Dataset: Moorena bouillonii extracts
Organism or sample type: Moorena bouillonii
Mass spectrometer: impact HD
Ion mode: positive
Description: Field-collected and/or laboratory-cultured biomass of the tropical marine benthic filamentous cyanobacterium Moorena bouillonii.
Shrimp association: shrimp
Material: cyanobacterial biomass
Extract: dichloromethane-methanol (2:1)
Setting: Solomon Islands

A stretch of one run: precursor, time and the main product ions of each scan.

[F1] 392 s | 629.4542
• 115.084 / 43
• 117.064 / 21
• 173.133 / 100
• 174.136 / 11
• 175.112 / 10
• 231.180 / 18
• 254.233 / 12
• 369.253 / 12
• 371.235 / 10
• 429.277 / 14

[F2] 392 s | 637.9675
• 115.085 / 48
• 117.064 / 17
• 173.133 / 100
• 174.137 / 14
• 214.139 / 14
• 231.181 / 29
• 237.063 / 20
• 250.201 / 15
• 268.251 / 26
• 355.061 / 39

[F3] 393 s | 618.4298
• 308.165 / 88
• 310.162 / 24
• 333.231 / 30
• 393.964 / 21
• 455.984 / 20
• 475.989 / 20
• 477.986 / 42
• 540.005 / 100
• 558.016 / 35
• 618.426 / 100

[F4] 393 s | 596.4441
• 107.057 / 34
• 109.073 / 33
• 121.075 / 68
• 128.081 / 23
• 163.126 / 34
• 191.161 / 36
• 201.145 / 19
• 219.158 / 100
• 250.203 / 75
• 355.059 / 18

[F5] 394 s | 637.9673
• 115.085 / 57
• 117.064 / 21
• 173.133 / 100
• 174.137 / 16
• 214.138 / 18
• 231.179 / 29
• 237.064 / 27
• 268.251 / 48
• 299.050 / 19
• 355.063 / 51

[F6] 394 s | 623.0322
• 393.965 / 16
• 413.971 / 10
• 415.968 / 10
• 455.982 / 16
• 475.990 / 18
• 477.986 / 33
• 540.005 / 80
• 558.015 / 26
• 620.425 / 11
• 623.032 / 100

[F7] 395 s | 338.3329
• 88.045 / 7
• 97.073 / 6
• 100.046 / 6
• 135.094 / 6
• 167.972 / 100
• 168.976 / 7
• 169.968 / 8
• 256.249 / 31
• 336.180 / 5
• 338.334 / 8

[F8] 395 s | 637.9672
• 115.084 / 52
• 173.133 / 100
• 223.048 / 17
• 231.180 / 25
• 237.064 / 34
• 268.251 / 91
• 269.255 / 20
• 283.252 / 17
• 355.061 / 61
• 429.278 / 18

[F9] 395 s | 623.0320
• 331.945 / 10
• 393.964 / 18
• 413.970 / 10
• 455.984 / 15
• 475.989 / 17
• 477.985 / 31
• 540.004 / 82
• 558.015 / 25
• 620.423 / 15
• 623.031 / 100

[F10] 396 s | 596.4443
• 107.057 / 45
• 109.072 / 36
• 121.074 / 68
• 128.082 / 33
• 163.127 / 36
• 191.160 / 32
• 219.157 / 100
• 250.202 / 69
• 290.235 / 28
• 355.062 / 26

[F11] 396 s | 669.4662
• 115.084 / 2
• 173.133 / 2
• 231.178 / 1
• 283.252 / 8
• 284.254 / 2
• 311.286 / 6
• 640.444 / 2
• 640.945 / 1
• 667.498 / 1
• 669.466 / 100

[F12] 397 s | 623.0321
• 331.944 / 11
• 393.964 / 21
• 413.971 / 14
• 415.966 / 13
• 455.982 / 17
• 475.990 / 21
• 477.985 / 35
• 540.003 / 89
• 558.015 / 28
• 623.031 / 100

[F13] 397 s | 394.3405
• 134.071 / 13
• 135.075 / 1
• 322.243 / 2
• 323.250 / 3
• 324.255 / 1
• 394.340 / 100

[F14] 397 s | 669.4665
• 115.086 / 2
• 173.133 / 3
• 231.177 / 1
• 283.251 / 5
• 284.254 / 1
• 311.285 / 5
• 312.289 / 1
• 585.559 / 1
• 667.532 / 1
• 669.466 / 100

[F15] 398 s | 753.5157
• 311.249 / 6
• 410.201 / 18
• 412.201 / 7
• 495.290 / 56
• 496.293 / 16
• 497.301 / 7
• 749.520 / 4
• 750.523 / 34
• 751.525 / 11
• 753.514 / 100

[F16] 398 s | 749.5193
• 311.247 / 29
• 312.252 / 6
• 410.200 / 22
• 412.197 / 4
• 495.290 / 53
• 496.294 / 10
• 497.305 / 4
• 746.681 / 5
• 747.504 / 30
• 749.519 / 100

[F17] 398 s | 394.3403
• 134.072 / 16
• 135.076 / 2
• 322.244 / 3
• 323.250 / 4
• 324.255 / 1
• 394.340 / 100

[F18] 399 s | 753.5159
• 311.247 / 8
• 410.201 / 23
• 411.203 / 5
• 412.198 / 7
• 495.290 / 57
• 496.293 / 18
• 497.301 / 6
• 750.523 / 24
• 751.526 / 9
• 753.516 / 100

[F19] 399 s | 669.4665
• 115.084 / 2
• 173.133 / 3
• 231.180 / 1
• 283.252 / 3
• 284.253 / 1
• 311.285 / 3
• 312.288 / 1
• 669.467 / 100

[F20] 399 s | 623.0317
• 393.965 / 17
• 413.972 / 11
• 415.967 / 13
• 455.982 / 15
• 475.989 / 17
• 477.985 / 33
• 540.004 / 86
• 541.007 / 10
• 558.014 / 25
• 623.032 / 100

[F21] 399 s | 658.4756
• 115.084 / 46
• 117.063 / 26
• 173.133 / 100
• 174.137 / 12
• 175.113 / 11
• 185.115 / 12
• 231.180 / 24
• 371.234 / 16
• 395.269 / 66
• 429.276 / 16

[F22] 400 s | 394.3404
• 134.072 / 14
• 135.075 / 1
• 322.243 / 3
• 323.250 / 3
• 324.256 / 1
• 394.340 / 100

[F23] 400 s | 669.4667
• 115.085 / 2
• 173.132 / 3
• 185.113 / 1
• 214.139 / 1
• 231.179 / 1
• 283.250 / 3
• 311.284 / 3
• 312.290 / 1
• 669.467 / 100

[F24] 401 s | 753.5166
• 311.247 / 18
• 410.201 / 71
• 411.204 / 13
• 412.198 / 20
• 495.289 / 53
• 496.293 / 13
• 497.304 / 15
• 750.522 / 46
• 751.528 / 16
• 753.516 / 100

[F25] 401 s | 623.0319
• 393.964 / 16
• 413.971 / 10
• 415.966 / 13
• 455.983 / 16
• 475.991 / 19
• 477.985 / 32
• 540.005 / 86
• 541.006 / 10
• 558.016 / 26
• 623.031 / 100

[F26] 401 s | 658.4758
• 115.085 / 43
• 117.064 / 19
• 173.133 / 100
• 175.111 / 11
• 231.179 / 21
• 233.158 / 11
• 395.270 / 50
• 429.276 / 15
• 487.317 / 11
• 654.944 / 12

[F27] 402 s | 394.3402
• 134.072 / 16
• 135.075 / 2
• 322.244 / 3
• 323.250 / 4
• 324.254 / 1
• 394.341 / 100

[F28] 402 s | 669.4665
• 115.084 / 2
• 117.065 / 1
• 173.133 / 3
• 214.139 / 1
• 231.182 / 1
• 283.251 / 1
• 311.284 / 1
• 669.466 / 100

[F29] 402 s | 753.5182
• 308.164 / 17
• 311.248 / 31
• 410.201 / 100
• 411.205 / 17
• 412.199 / 31
• 495.289 / 50
• 496.294 / 14
• 750.523 / 43
• 751.527 / 14
• 753.516 / 96

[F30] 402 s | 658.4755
• 115.085 / 50
• 117.064 / 26
• 173.133 / 100
• 175.112 / 14
• 185.115 / 12
• 231.179 / 27
• 233.160 / 13
• 395.270 / 29
• 654.944 / 13
• 655.450 / 13
